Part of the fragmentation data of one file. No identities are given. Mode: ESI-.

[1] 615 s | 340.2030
#m/z	Abund
50.036	0.822
51.275	0.888
52.567	0.792
53.402	0.985
53.406	0.820
53.589	1.000
65.449	0.809
109.233	0.949
120.719	0.921
124.542	0.794
134.665	0.897
144.913	0.768
152.979	0.821
181.517	0.816
191.313	0.875

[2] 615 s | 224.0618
#m/z	Abund
96.960	0.111
224.062	1.000

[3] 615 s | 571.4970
#m/z	Abund
152.996	0.794
241.012	0.488
255.233	1.000
267.792	0.205
315.049	0.198
509.474	0.297
553.464	0.366

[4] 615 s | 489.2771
#m/z	Abund
283.111	1.000
432.893	0.021
489.277	0.053

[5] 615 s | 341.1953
#m/z	Abund
52.006	0.882
52.569	0.989
54.076	0.923
54.236	0.976
59.330	0.883
71.659	0.897
98.694	0.899
103.766	0.913
106.728	0.819
119.534	1.000
327.156	0.935

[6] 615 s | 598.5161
#m/z	Abund
61.988	1.000
135.829	0.050
152.996	0.137
181.835	0.054
241.011	0.064
281.249	0.073
282.251	0.148
338.351	0.064
498.137	0.051

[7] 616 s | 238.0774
#m/z	Abund
96.960	0.262
238.078	1.000

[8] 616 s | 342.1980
#m/z	Abund
185.008	0.007
342.199	1.000

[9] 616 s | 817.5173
#m/z	Abund
78.959	0.253
89.902	0.200
96.877	0.211
117.079	0.256
162.979	0.192
168.043	0.506
248.983	0.233
255.233	0.706
256.236	0.476
301.218	0.862
302.221	0.661
302.786	0.229
303.233	0.252
304.237	0.267
371.177	0.215
414.156	0.214
692.823	0.237
711.203	0.227
765.525	1.000
767.603	0.625

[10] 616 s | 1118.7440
#m/z	Abund
339.200	1.000

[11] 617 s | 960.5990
#m/z	Abund
96.960	0.143
181.054	1.000
208.821	0.055
323.271	0.067
431.806	0.064
477.153	0.055
533.512	0.052

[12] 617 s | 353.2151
#m/z	Abund
96.960	0.010
353.217	1.000

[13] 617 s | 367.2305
#m/z	Abund
295.133	0.010
367.232	1.000

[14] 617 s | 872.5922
#m/z	Abund
61.988	1.000
68.922	0.041
73.948	0.048
158.881	0.043
180.229	0.048
234.042	0.046
283.263	0.061
284.267	0.043
321.660	0.055
331.264	0.058
332.267	0.108
347.052	0.044
534.762	0.052
823.603	0.056

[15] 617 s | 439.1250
#m/z	Abund
98.986	0.055
99.926	0.199
110.874	0.081
142.876	0.069
190.873	0.066
375.164	0.609
378.158	0.063
439.125	1.000

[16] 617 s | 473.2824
#m/z	Abund
52.588	0.044
473.282	1.000

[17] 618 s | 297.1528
#m/z	Abund
183.012	0.013
297.153	1.000

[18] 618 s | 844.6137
#m/z	Abund
61.988	1.000
78.959	0.097
112.008	0.073
163.879	0.087
168.043	0.116
279.233	0.342
283.264	0.111
447.724	0.067
663.905	0.070
794.623	0.204
833.532	0.069

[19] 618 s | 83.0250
#m/z	Abund
68.002	0.006
83.025	1.000

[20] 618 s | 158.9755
#m/z	Abund
100.934	1.000
115.921	0.056
158.976	0.066

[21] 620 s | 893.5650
#m/z	Abund
61.988	1.000
168.171	0.143
218.882	0.125
257.987	0.154
417.183	0.131
595.967	0.127
608.200	0.135
887.381	0.140

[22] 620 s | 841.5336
#m/z	Abund
61.988	1.000
301.218	0.023
303.233	0.028
304.236	0.024
791.542	0.065

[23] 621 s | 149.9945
#m/z	Abund
97.989	0.017
106.005	0.429
122.000	0.059
149.995	1.000

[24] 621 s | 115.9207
#m/z	Abund
99.926	0.030
115.921	1.000

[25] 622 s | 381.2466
#m/z	Abund
51.912	0.016
96.957	0.020
96.960	0.062
100.869	0.017
121.123	0.016
190.109	0.017
277.280	0.018
335.332	0.052
359.232	0.019
381.247	1.000

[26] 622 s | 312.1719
#m/z	Abund
56.993	0.883
63.083	0.954
76.876	0.958
166.103	0.918
178.127	1.000
276.715	0.957

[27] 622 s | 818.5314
#m/z	Abund
61.988	0.488
134.872	0.041
143.022	0.041
176.784	0.044
279.233	1.000
280.237	0.237
281.248	0.113
379.775	0.052
447.061	0.048
725.089	0.045
766.540	0.259

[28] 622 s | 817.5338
#m/z	Abund
61.988	1.000
82.932	0.042
125.882	0.039
156.140	0.037
168.043	0.079
168.163	0.042
201.954	0.036
219.743	0.043
278.755	0.045
279.233	0.923
280.237	0.602
281.250	0.062
282.252	0.069
284.338	0.043
327.234	0.097
328.237	0.073
505.312	0.039
641.784	0.043
682.482	0.044
743.602	0.054
765.530	0.048
767.540	0.729

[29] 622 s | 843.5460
#m/z	Abund
61.988	1.000
168.043	0.031
255.233	0.046
256.236	0.021
279.233	0.063
327.233	0.035
328.236	0.036
791.541	0.038
793.620	0.048

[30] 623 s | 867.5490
#m/z	Abund
61.988	1.000
255.233	0.022
327.233	0.023

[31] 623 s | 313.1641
#m/z	Abund
82.627	0.530
91.022	1.000
109.942	0.791
151.466	0.547

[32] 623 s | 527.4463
#m/z	Abund
187.963	0.017
285.936	0.019
307.279	0.021
527.447	1.000

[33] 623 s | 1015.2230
#m/z	Abund
55.898	0.815
60.916	0.863
85.899	0.961
93.859	0.810
113.996	0.893
122.981	0.808
127.053	0.889
191.065	0.831
201.802	0.921
520.681	0.947
577.754	0.850
980.050	1.000

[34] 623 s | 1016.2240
#m/z	Abund
66.035	0.815
87.038	0.912
127.933	0.765
154.900	0.937
226.998	0.787
273.175	0.930
330.401	0.831
335.996	1.000
758.336	0.876
877.005	0.849

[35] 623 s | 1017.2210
#m/z	Abund
106.901	0.730
223.134	0.785
224.063	0.886
339.000	0.850
380.691	0.796
479.013	0.797
513.824	0.784
590.971	1.000
612.873	0.833
712.347	0.770
782.786	0.983

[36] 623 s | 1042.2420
#m/z	Abund
61.988	1.000
311.168	0.024

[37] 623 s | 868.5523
#m/z	Abund
61.988	1.000
329.246	0.021

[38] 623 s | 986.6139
#m/z	Abund
96.960	0.101
181.054	1.000
342.974	0.044
382.104	0.042
737.039	0.046
827.712	0.050
855.241	0.047

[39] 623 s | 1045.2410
#m/z	Abund
61.988	1.000
63.993	0.066
233.022	0.074
321.399	0.064
451.155	0.070
451.194	0.074
506.110	0.074
864.875	0.080

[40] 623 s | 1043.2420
#m/z	Abund
61.988	1.000
178.855	0.030
192.178	0.032
214.049	0.030
264.187	0.036
349.231	0.033
394.006	0.033
429.992	0.039
701.559	0.043
